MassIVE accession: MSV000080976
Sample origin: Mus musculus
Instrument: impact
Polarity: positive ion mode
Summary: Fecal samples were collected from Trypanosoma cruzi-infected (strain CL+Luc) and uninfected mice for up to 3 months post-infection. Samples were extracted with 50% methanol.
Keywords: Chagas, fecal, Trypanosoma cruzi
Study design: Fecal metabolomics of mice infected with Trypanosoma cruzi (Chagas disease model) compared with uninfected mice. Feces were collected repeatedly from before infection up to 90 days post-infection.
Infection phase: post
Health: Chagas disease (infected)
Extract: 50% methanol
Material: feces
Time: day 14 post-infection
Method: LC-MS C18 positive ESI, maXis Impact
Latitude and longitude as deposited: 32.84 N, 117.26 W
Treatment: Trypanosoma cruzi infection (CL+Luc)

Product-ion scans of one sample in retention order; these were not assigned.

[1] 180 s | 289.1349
217.1075 999; 86.1020 480; 129.1053 250; 120.0851 200; 110.0758 181; 84.0866 174; 146.0625 136; 112.0845 126; 136.0811 119; 130.1268 105; 175.1242 103; 144.0870 97; 143.1234 96; 116.0762 88; 147.0500 85; 70.0717 84; 218.1112 80; 72.0880 79; 273.1588 74; 107.0534 73; 130.0933 69; 170.0816 68

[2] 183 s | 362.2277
165.0959 999; 239.1316 881; 137.1012 722; 85.0342 670; 95.0909 670; 139.0805 345; 155.1112 308; 144.1068 268; 109.1063 248; 183.1067 234; 201.1179 137; 229.1108 127; 240.1351 108; 166.0990 99; 288.1824 97; 127.0791 90; 147.0853 89; 348.1335 86; 138.1030 80; 267.1281 76; 330.1223 64; 86.0378 56

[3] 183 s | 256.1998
238.1838 999; 220.1738 682; 239.1868 114; 221.1766 79; 96.0854 52; 122.1018 48; 94.0699 43; 108.0868 42; 192.1787 37; 93.0746 37; 84.0859 31; 198.1525 29; 110.1014 29; 109.0949 26; 107.0901 25; 202.1629 24; 124.1154 22; 123.1078 21; 237.1071 21; 91.0607 20; 180.1447 20; 236.1693 19

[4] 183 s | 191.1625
149.1116 999; 150.1191 294; 176.1355 90; 135.0958 79; 163.1277 57; 121.0798 54; 161.1076 49; 148.1038 47; 162.0594 45; 109.0805 41; 108.0824 40; 189.1469 40; 137.1105 39; 110.1046 34; 162.1173 34; 107.0539 33; 130.0686 31

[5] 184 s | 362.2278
165.0956 999; 239.1317 899; 137.1008 854; 95.0909 769; 85.0341 663; 139.0801 345; 109.1059 283; 155.1114 280; 144.1066 252; 183.1063 246; 201.1164 124; 229.1107 120; 240.1344 113; 166.0990 103; 267.1264 95; 147.0854 87; 127.0807 81; 288.1826 72; 285.1368 72; 138.1030 69; 141.0958 63; 96.0941 60

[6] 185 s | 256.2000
238.1841 999; 220.1732 653; 239.1890 94; 96.0865 73; 221.1757 61; 108.0849 59; 237.1053 40; 110.1024 39; 93.0763 38; 84.0867 36; 124.1182 35; 120.0861 34; 122.1012 30; 236.1696 30; 192.1778 30; 134.1019 26; 109.0936 25; 218.1589 25; 95.0920 24; 81.0765 24; 94.0693 22; 180.1407 21

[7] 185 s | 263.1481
120.0857 999; 116.0758 228; 103.0593 119; 121.0892 72; 70.0718 61; 190.0538 30; 93.0754 27; 84.0871 26; 110.0776 22; 130.0701 19; 86.1025 16; 177.0636 12; 188.0740 12; 170.0648 12; 129.1062 11; 159.0958 11; 184.1404 10; 132.0851 10

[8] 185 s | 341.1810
108.0496 999; 166.0540 806; 297.1480 785; 126.0595 559; 138.0595 402; 122.0648 375; 162.0593 353; 86.1012 217; 251.1428 141; 298.1520 138; 148.0446 128; 110.0755 110; 170.1207 103; 322.1475 95; 109.0555 93; 120.0863 89; 84.0859 72; 147.1165 66; 137.0650 66; 84.0512 61; 70.0720 60; 296.1617 60

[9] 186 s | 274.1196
105.0746 999; 133.0696 485; 151.0802 362; 91.0597 348; 228.0440 309; 246.0545 301; 109.0691 228; 202.0650 222; 137.0641 190; 179.0744 184; 216.1640 174; 119.0537 145; 161.0664 116; 86.1017 89; 110.0750 86; 103.0596 86; 152.0713 77; 95.0536 76; 123.0876 72; 200.0469 69; 135.0855 68; 247.0556 67

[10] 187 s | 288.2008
170.1008 999; 216.1059 314; 132.1068 221; 86.1019 210; 168.0856 208; 171.1025 199; 180.0838 193; 72.0877 188; 84.0868 187; 129.1068 171; 156.0845 155; 143.1218 147; 167.0779 127; 182.1011 125; 210.0945 117; 130.1283 112; 132.0899 110; 110.0767 104; 226.0895 103; 146.0647 79; 217.1097 78; 181.0913 71

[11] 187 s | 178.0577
178.0544 999; 132.0492 933; 160.0427 203; 104.0543 105; 110.0670 104; 136.0440 97; 146.0653 72; 133.0525 71; 150.0599 68; 123.0480 44; 92.0566 42; 129.0524 41; 105.0468 35; 106.0397 34; 91.0598 33; 105.0759 33

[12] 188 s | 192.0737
146.0646 999; 128.0541 514; 132.0497 82; 118.0698 79; 147.0677 64; 129.0542 52; 149.1124 51; 91.0598 29; 150.1176 18; 117.0632 12; 104.0541 12; 105.0504 11

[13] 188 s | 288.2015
170.1008 999; 143.1221 662; 132.1061 639; 72.0870 570; 86.1019 499; 189.1284 421; 129.1066 398; 84.0853 319; 110.0752 271; 244.1096 265; 216.1069 257; 180.0842 203; 130.1273 186; 168.0860 185; 157.0975 174; 226.0904 169; 182.1010 159; 144.0844 144; 156.0848 144; 146.0659 140; 198.0988 123; 210.0937 123

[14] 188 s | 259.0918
214.0648 999; 188.0858 968; 232.0750 953; 170.0747 407; 120.0854 183; 216.0798 155; 215.0639 153; 233.0778 142; 158.0773 127; 133.0805 103; 234.1276 83; 189.0890 82; 146.0648 64; 206.0947 58; 131.0649 57; 128.0556 53; 241.0767 48; 171.0790 46; 203.0867 46; 116.0751 45; 103.0591 42; 221.1779 38

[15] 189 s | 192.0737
146.0645 999; 128.0540 521; 132.0488 115; 147.0678 72; 118.0698 68; 129.0535 48; 91.0597 29; 149.1120 14; 104.0552 14; 117.0612 13

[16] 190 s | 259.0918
120.0853 999; 188.0856 887; 214.0647 775; 232.0746 746; 116.0761 242; 146.0650 219; 170.0761 197; 189.0931 125; 103.0580 123; 215.0670 106; 84.0865 103; 216.0811 103; 128.0543 95; 136.0822 90; 206.0949 88; 110.0759 80; 105.0757 80; 121.0710 79; 119.0530 78; 137.1128 77; 86.1026 76; 158.0762 71

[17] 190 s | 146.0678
128.0542 999; 129.0508 340; 146.0646 336; 91.0594 140; 117.0627 90; 105.0500 72; 118.0697 53; 130.0465 37; 95.0541 35; 77.0453 33; 101.0444 30; 119.0539 29; 103.0589 24; 75.0289 21; 92.0625 18; 127.0449 12

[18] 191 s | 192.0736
146.0646 999; 128.0541 478; 132.0491 183; 147.0678 66; 118.0700 55; 129.0545 43; 91.0598 21; 104.0546 21; 133.0524 15; 117.0621 11

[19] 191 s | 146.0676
128.0543 999; 146.0647 348; 129.0508 318; 91.0594 176; 117.0623 101; 105.0497 79; 118.0697 52; 130.0463 51; 77.0453 38; 95.0546 37; 101.0439 35; 119.0535 34; 102.0409 17; 103.0583 17; 127.0464 17; 75.0284 16; 92.0635 11

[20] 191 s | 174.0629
128.0540 999; 146.0648 792; 132.0491 317; 129.0530 163; 104.0542 96; 118.0689 60; 91.0600 52; 117.0626 41; 105.0489 41; 147.0664 33; 77.0442 16; 103.0574 16; 101.0434 13; 95.0526 13; 130.0547 13; 133.0530 12; 119.0536 12; 146.0159 11

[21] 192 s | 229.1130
146.0648 999; 220.0320 449; 202.0216 344; 128.0540 297; 184.0104 119; 183.0944 104; 120.0853 82; 132.0501 75; 222.0422 70; 204.0355 66; 158.1021 63; 147.0692 61; 130.0691 59; 129.1073 56; 174.0272 56; 192.0352 49; 119.0579 47; 154.0671 47; 181.0566 45; 203.0244 45; 212.0687 45; 84.0867 40

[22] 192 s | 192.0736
146.0646 999; 128.0542 485; 132.0489 186; 147.0678 66; 118.0699 57; 129.0545 46; 104.0544 22; 91.0597 22; 133.0521 12; 117.0622 10

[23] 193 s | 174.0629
128.0540 999; 146.0647 935; 132.0489 442; 129.0527 170; 91.0596 122; 147.0684 96; 118.0698 79; 104.0557 78; 105.0510 47; 117.0616 42; 133.0524 30; 77.0454 29; 95.0542 28; 101.0437 18; 130.0509 14; 122.0262 13

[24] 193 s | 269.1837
133.1059 999; 105.0749 745; 147.1217 676; 107.0909 674; 95.0907 665; 109.1056 605; 179.1107 579; 173.1362 575; 131.0901 559; 135.0867 540; 175.1177 521; 119.0899 516; 191.1462 423; 145.1057 400; 233.1558 384; 209.1124 372; 163.1528 370; 149.1017 348; 193.1260 345; 93.0763 344; 120.0859 342; 109.0691 335

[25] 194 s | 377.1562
243.0911 999; 172.0907 171; 216.0805 104; 244.0930 101; 200.0858 57; 359.1380 43; 198.0706 37; 190.1017 26; 173.0936 21; 120.0858 18; 99.0504 16; 129.1071 15; 175.0883 15; 70.0723 13; 217.0856 13; 84.0867 13; 110.0778 13; 375.1923 13; 199.0745 12; 185.0952 12; 159.0947 12; 146.0624 11

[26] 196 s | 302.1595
159.0962 999; 132.0855 376; 231.1238 206; 130.0693 145; 170.0642 135; 144.0853 87; 160.0985 86; 116.0759 69; 84.0866 58; 114.0595 57; 186.1064 55; 142.0699 51; 133.0888 44; 70.0713 42; 196.1725 35; 184.0944 32; 257.1056 30; 125.0757 29; 171.0807 27; 285.1261 27; 258.0923 26; 172.0853 25

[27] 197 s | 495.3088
466.2716 999; 478.2711 485; 155.1221 377; 421.2146 368; 467.2747 344; 452.2549 334; 225.0947 289; 112.1166 275; 350.1792 176; 129.1432 174; 100.0802 158; 479.2762 157; 253.0892 137; 422.2182 124; 229.2066 116; 453.2601 112; 84.0866 88; 271.0997 84; 169.1374 79; 171.1532 73; 324.1617 70; 368.1902 67

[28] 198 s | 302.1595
159.0962 999; 132.0858 292; 170.0640 136; 130.0698 109; 160.0988 91; 116.0752 85; 231.1231 83; 142.0694 78; 144.0853 78; 114.0606 58; 285.1259 45; 160.0804 39; 84.0868 38; 254.1783 28; 171.0804 25; 125.0770 22; 133.0869 22; 257.1328 19; 120.0862 17; 130.0918 16; 115.0576 16; 172.0830 16

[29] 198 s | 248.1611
225.0951 999; 155.1223 629; 112.1167 274; 84.0865 170; 107.0540 161; 131.0547 151; 210.0720 145; 226.0973 135; 91.0590 127; 113.0762 111; 103.0592 93; 120.0621 83; 182.0773 82; 179.0877 78; 119.0537 72; 211.0798 71; 197.0990 66; 104.0660 65; 207.0838 63; 156.1255 62; 129.1446 61; 145.0703 51

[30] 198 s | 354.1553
152.0757 999; 150.0597 867; 130.0688 680; 225.0918 560; 163.0914 390; 281.1320 350; 249.1060 292; 134.0645 271; 279.1147 220; 275.1221 206; 267.1154 185; 195.0695 184; 293.1318 179; 263.1208 178; 175.0919 174; 279.0912 167; 85.0337 145; 120.0860 144; 207.0814 143; 136.0800 142; 181.1008 142; 159.0950 140

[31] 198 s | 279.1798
120.0852 999; 86.1019 602; 167.1106 274; 262.1096 194; 277.1955 147; 103.0591 141; 217.1256 112; 121.0698 103; 262.1452 91; 110.0766 80; 136.0849 72; 175.1234 71; 107.0540 67; 159.1208 64; 121.0877 63; 145.0701 57; 167.0870 57; 146.0631 57; 117.0741 52; 235.1488 51; 149.0993 49; 188.0764 49

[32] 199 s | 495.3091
466.2717 999; 478.2722 442; 155.1223 441; 421.2144 389; 467.2748 366; 452.2570 332; 112.1172 299; 225.0939 281; 129.1431 216; 479.2756 195; 350.1776 179; 100.0811 162; 253.0886 121; 422.2173 118; 84.0860 117; 271.0994 116; 453.2596 102; 229.2061 92; 213.0946 89; 324.1597 85; 368.1879 83; 171.1546 73

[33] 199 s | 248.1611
225.0945 999; 155.1224 726; 112.1177 295; 210.0712 203; 226.0975 201; 84.0870 186; 131.0532 160; 91.0599 153; 107.0542 143; 113.0763 143; 182.0762 104; 120.0614 93; 211.0780 75; 103.0594 67; 179.0904 64; 110.0751 64; 119.0544 61; 178.0817 60; 129.1436 56; 197.1004 49; 104.0674 47; 181.0702 46

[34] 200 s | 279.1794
86.1022 999; 120.0858 676; 166.0903 189; 191.0751 153; 84.0861 135; 164.0751 99; 87.1047 84; 110.0762 82; 277.1931 82; 163.0798 74; 262.1437 70; 107.0525 67; 103.0581 64; 146.0649 62; 192.0758 56; 69.0775 56; 136.0809 54; 133.0700 50; 95.0538 50; 93.0746 49; 262.1111 45; 167.1122 44

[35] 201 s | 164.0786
164.0752 999; 122.0647 923; 118.0698 449; 94.0702 400; 91.0591 381; 104.0548 294; 146.0640 283; 162.0589 238; 116.0545 177; 119.0536 156; 136.0811 155; 105.0506 127; 117.0611 118; 134.0652 113; 89.0438 89; 144.0475 86; 123.0684 72; 95.0544 69; 128.0547 53; 77.0452 36; 93.0606 34; 129.0516 34

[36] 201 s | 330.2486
171.1538 999; 72.0868 800; 173.1335 309; 84.0868 284; 86.1014 239; 110.0767 180; 231.1742 162; 120.0869 157; 70.0725 138; 149.0652 125; 123.0490 115; 164.0747 109; 130.0914 94; 171.1205 90; 95.0913 90; 199.1488 85; 145.1058 80; 175.1205 79; 143.0875 76; 165.0787 72; 132.1049 71; 85.0333 71

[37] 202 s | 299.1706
120.0854 999; 103.0596 112; 231.1173 105; 186.0952 99; 142.1279 82; 175.1227 81; 121.0894 75; 110.0770 68; 158.0965 64; 159.0956 53; 86.1029 40; 132.0848 40; 128.1125 40; 116.0741 35; 84.0499 34; 230.1324 30; 93.0765 29; 190.1021 27; 91.0593 25; 203.1214 24; 101.0772 23; 70.0719 23

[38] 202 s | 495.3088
466.2728 999; 478.2721 422; 421.2148 387; 155.1222 382; 467.2753 313; 452.2563 307; 112.1169 288; 225.0943 261; 350.1776 171; 479.2757 160; 129.1431 150; 100.0810 143; 422.2169 127; 253.0892 115; 453.2607 99; 229.2064 98; 271.1006 95; 213.0943 85; 324.1615 83; 84.0867 82; 171.1537 71; 368.1894 69

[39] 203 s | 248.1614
225.0944 999; 155.1225 708; 112.1175 245; 107.0538 182; 84.0859 172; 226.0980 161; 210.0717 150; 113.0757 130; 131.0533 128; 91.0598 116; 120.0614 112; 119.0544 105; 211.0804 77; 182.0766 74; 179.0898 72; 197.1003 72; 207.0842 59; 104.0664 59; 103.0591 58; 129.1424 51; 156.1251 48; 163.0432 45

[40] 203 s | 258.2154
240.1993 999; 222.1891 395; 241.2020 102; 95.0905 55; 81.0751 46; 223.1936 29; 123.1214 18; 70.0715 17; 147.1211 17; 105.0750 15; 98.1007 13; 238.1828 13; 109.1065 11; 194.1929 11; 93.0756 11; 242.2058 11; 107.0906 10; 121.1066 10; 84.0872 10

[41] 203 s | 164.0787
162.0601 999; 116.0544 429; 122.0644 296; 89.0433 265; 144.0487 235; 91.0591 179; 118.0696 154; 104.0548 141; 117.0602 124; 119.0540 111; 146.0631 105; 94.0707 88; 120.0506 77; 129.0512 64; 105.0500 58; 93.0637 42; 120.0850 41; 121.0466 41; 123.0686 40; 134.0689 40; 147.0484 36

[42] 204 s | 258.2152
240.1994 999; 222.1893 401; 241.2015 111; 95.0915 66; 70.0723 47; 105.0761 44; 81.0753 43; 223.1902 41; 79.0608 32; 121.1061 27; 123.1214 23; 123.0845 22; 135.1222 22; 147.1221 21; 194.1949 20; 84.0865 19; 238.1843 19; 109.1064 17; 212.1700 17; 110.0745 17; 93.0762 16; 163.1178 16

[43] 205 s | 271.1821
107.0543 999; 150.0716 543; 155.1214 388; 112.1170 340; 191.0744 284; 163.0804 198; 165.0953 189; 84.0861 178; 135.0488 136; 201.1141 119; 113.0757 119; 206.1210 106; 129.1431 85; 133.0693 83; 121.0685 81; 120.0846 69; 151.0772 69; 110.0756 57; 269.1360 57; 105.0745 56; 156.1241 50; 149.0631 48

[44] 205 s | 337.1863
132.0853 999; 178.0897 926; 162.0596 923; 120.0852 215; 84.0867 162; 86.1026 160; 207.0679 155; 133.0821 147; 100.0792 132; 107.0528 120; 175.0427 117; 110.0758 98; 95.0894 98; 130.0901 97; 159.0973 87; 196.0993 87; 129.1069 85; 209.1411 84; 164.0444 82; 144.1061 80; 121.0701 78; 134.0644 72

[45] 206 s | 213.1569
135.1216 999; 93.0752 305; 107.0907 190; 79.0608 159; 133.1060 101; 91.0603 96; 136.1251 69; 149.1389 62; 105.0751 55; 105.0497 46; 81.0749 44; 83.0550 39; 97.0702 32; 153.1306 27; 94.0781 26; 95.0538 26; 125.0639 26; 107.0525 24; 139.0793 23; 195.0980 23; 177.1302 21; 131.0905 20

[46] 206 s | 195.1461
135.1219 999; 93.0744 208; 107.0900 194; 79.0614 149; 135.0497 135; 105.0498 112; 91.0592 110; 105.0747 110; 133.1054 97; 136.1262 69; 81.0763 67; 107.0544 62; 133.0710 56; 149.1356 47; 118.0456 42; 95.0558 38; 83.0551 35; 147.1181 33; 115.0557 29; 94.0796 26

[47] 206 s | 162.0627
162.0595 999; 116.0544 372; 144.0492 180; 89.0443 127; 120.0499 52; 117.0572 31; 134.0628 26; 145.0522 24; 92.0530 22; 91.0598 20; 94.0698 15; 154.0451 9; 117.0306 9; 77.0410 9; 118.0684 9

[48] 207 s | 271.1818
107.0541 999; 150.0723 539; 155.1223 472; 191.0733 471; 112.1174 352; 165.0961 281; 84.0863 244; 135.0489 204; 163.0816 189; 121.0692 163; 269.1356 163; 113.0743 159; 206.1221 133; 120.0865 117; 151.0773 114; 108.0566 110; 135.0878 100; 159.0945 95; 79.0600 92; 110.0802 92; 91.0593 88; 178.1279 83

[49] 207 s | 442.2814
206.1216 999; 205.1376 182; 277.1952 177; 207.1247 144; 294.2210 127; 276.2103 126; 107.0542 104; 425.2460 92; 220.1368 69; 149.0642 49; 72.0868 47; 223.1483 44; 426.2492 29; 278.1984 29; 295.2245 22; 112.1171 19; 221.1403 13; 424.2622 11

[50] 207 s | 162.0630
162.0594 999; 116.0544 443; 144.0489 197; 89.0443 158; 120.0491 45; 134.0638 32; 117.0580 25; 92.0547 22; 91.0578 22; 90.0483 17; 105.0493 15; 129.0483 13; 121.0527 11; 145.0536 10; 94.0703 9; 154.0437 8; 107.0543 7; 101.0449 6

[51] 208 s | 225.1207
119.0905 999; 163.0626 671; 137.1009 424; 91.0599 421; 133.1066 277; 162.0583 175; 105.0755 167; 161.1013 147; 107.0545 122; 117.0755 103; 120.0900 94; 145.0546 92; 135.0833 87; 165.0962 85; 131.0900 78; 128.0663 74; 149.0999 71; 145.1034 67; 108.0587 66; 81.0768 65; 144.0456 63; 147.0841 63

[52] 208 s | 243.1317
119.0904 999; 137.1003 610; 133.1065 280; 91.0581 194; 179.1105 177; 161.1006 174; 165.0956 145; 105.0740 119; 86.1028 88; 125.0641 88; 117.0749 80; 120.0927 73; 72.0860 68; 147.0852 63; 131.0898 46; 138.1034 42; 95.0931 42; 143.0898 41; 95.0559 40; 109.0714 37; 110.0734 34; 146.1215 31

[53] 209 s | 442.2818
206.1218 999; 205.1378 179; 277.1955 167; 207.1250 144; 107.0544 120; 276.2105 120; 294.2213 105; 425.2464 85; 220.1371 72; 72.0870 52; 149.0645 45; 223.1478 45; 278.1982 29; 426.2493 24; 112.1174 21; 295.2245 20; 221.1405 12; 208.1279 12; 424.2619 10; 108.0578 10

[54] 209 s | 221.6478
162.0594 999; 107.0543 392; 144.0491 171; 134.0648 120; 163.0626 92; 116.0546 84; 206.1214 73; 148.0438 66; 108.0574 25; 145.0532 16; 105.0508 16; 121.0700 15; 72.0873 14; 100.0820 14; 92.0558 13

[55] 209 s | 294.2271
181.1016 999; 206.1224 633; 163.0917 625; 177.0152 418; 235.0025 398; 107.0540 292; 110.0749 173; 164.0965 150; 84.0868 135; 120.0846 111; 223.0972 107; 149.0660 102; 139.0544 98; 259.1384 98; 207.1194 94; 205.0909 75; 276.1605 71; 158.0990 71; 182.1085 71; 167.0749 68; 208.1029 66; 177.0956 62

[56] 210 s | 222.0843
162.0596 999; 107.0542 221; 144.0486 182; 134.0643 137; 148.0433 89; 116.0546 84; 163.0622 81; 206.1218 41; 145.0531 26; 108.0565 20; 92.0554 14; 165.0285 12; 106.0697 12; 91.0603 11; 117.0581 11; 135.0672 10

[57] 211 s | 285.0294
108.0495 999; 156.0155 986; 152.0208 732; 92.0549 653; 132.0160 164; 110.0647 114; 130.0216 108; 153.0233 83; 109.0526 58; 157.0189 51; 120.0611 45; 154.0186 43; 65.0456 37; 86.0107 31; 158.0119 30; 80.0555 27; 84.0872 26; 93.0592 23; 147.1208 22; 145.1045 22; 120.0852 20; 159.0969 16

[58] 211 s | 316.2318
245.1393 999; 86.1016 514; 179.0751 480; 157.1382 402; 225.0772 303; 151.0802 203; 159.0968 129; 144.0859 120; 172.1149 117; 165.0589 111; 137.0647 106; 314.2108 104; 132.0854 90; 209.0839 88; 226.0844 82; 84.0864 82; 99.0858 80; 105.0753 75; 81.0762 74; 246.1415 71; 197.0837 68; 146.0660 67

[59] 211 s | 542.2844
236.1164 999; 187.1483 239; 279.1721 225; 313.1775 213; 218.1066 201; 349.1995 192; 265.1595 175; 86.1017 173; 331.1882 148; 295.1677 138; 159.0962 134; 237.1190 132; 215.1418 117; 152.0745 108; 458.2302 107; 199.1461 104; 269.1532 98; 293.1519 95; 200.0949 93; 171.1534 92; 182.0849 89; 253.1578 83

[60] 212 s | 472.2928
236.1318 999; 206.1213 899; 137.0642 242; 235.1478 192; 277.1947 183; 455.2561 172; 307.2056 172; 237.1348 155; 205.1370 148; 306.2200 144; 207.1249 132; 324.2314 114; 294.2206 110; 276.2104 97; 72.0870 91; 107.0538 91; 220.1380 68; 250.1471 67; 253.1576 61; 456.2598 61; 179.0745 47; 223.1472 45
